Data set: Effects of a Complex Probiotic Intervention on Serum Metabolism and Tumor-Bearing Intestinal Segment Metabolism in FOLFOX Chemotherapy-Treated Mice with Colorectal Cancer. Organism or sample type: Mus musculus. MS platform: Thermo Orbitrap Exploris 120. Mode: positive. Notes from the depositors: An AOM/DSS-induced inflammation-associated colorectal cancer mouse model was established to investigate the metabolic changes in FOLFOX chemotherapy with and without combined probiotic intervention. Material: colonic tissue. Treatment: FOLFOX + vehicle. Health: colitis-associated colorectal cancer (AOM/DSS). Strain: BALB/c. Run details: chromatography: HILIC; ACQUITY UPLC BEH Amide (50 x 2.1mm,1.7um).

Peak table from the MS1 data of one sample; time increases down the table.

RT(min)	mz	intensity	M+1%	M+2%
2.73	286.107	5.7e5	-	-
2.73	159.065	5.1e5	-	-
2.73	368.068	3.7e5	-	-
2.73	256.095	3.6e5	-	-
2.73	397.079	3.3e5	34	-
2.73	501.142	3.1e5	-	-
2.73	395.229	3.1e5	-	-
2.73	298.116	3.0e5	-	-
2.73	263.074	2.9e5	-	-
2.73	261.039	2.9e5	-	-
2.73	1089.173	2.9e5	-	-
2.73	144.113	2.5e5	-	-
2.73	420.091	2.5e5	-	-
2.73	320.160	2.4e5	-	-
2.73	154.134	2.4e5	-	-
2.75	120.102	2.8e6	-	-
2.75	625.352	1.4e6	30	-
2.75	184.003	9.1e5	-	-
2.75	568.305	9.0e5	-	-
2.75	279.039	8.3e5	-	-
2.75	173.071	7.2e5	-	-
2.75	577.315	5.8e5	-	-
2.75	190.097	4.5e5	-	-
2.75	136.062	3.6e5	-	-
2.75	415.255	3.5e5	-	-
2.75	266.054	2.7e5	-	-
2.75	137.046	2.4e5	-	-
2.75	250.080	2.2e5	-	-
2.76	505.258	1.5e6	26	-
2.76	166.051	1.1e6	13	-
2.76	263.061	1.0e6	17	13
2.76	184.045	6.6e5	-	-
2.76	199.999	5.2e5	-	-
2.76	389.251	4.8e5	-	-
2.76	200.997	4.6e5	-	-
2.76	161.071	3.8e5	-	-
2.76	157.083	3.2e5	-	-
2.76	104.992	3.1e5	-	-
2.77	124.024	2.0e6	11	-
2.77	145.108	1.2e6	-	-
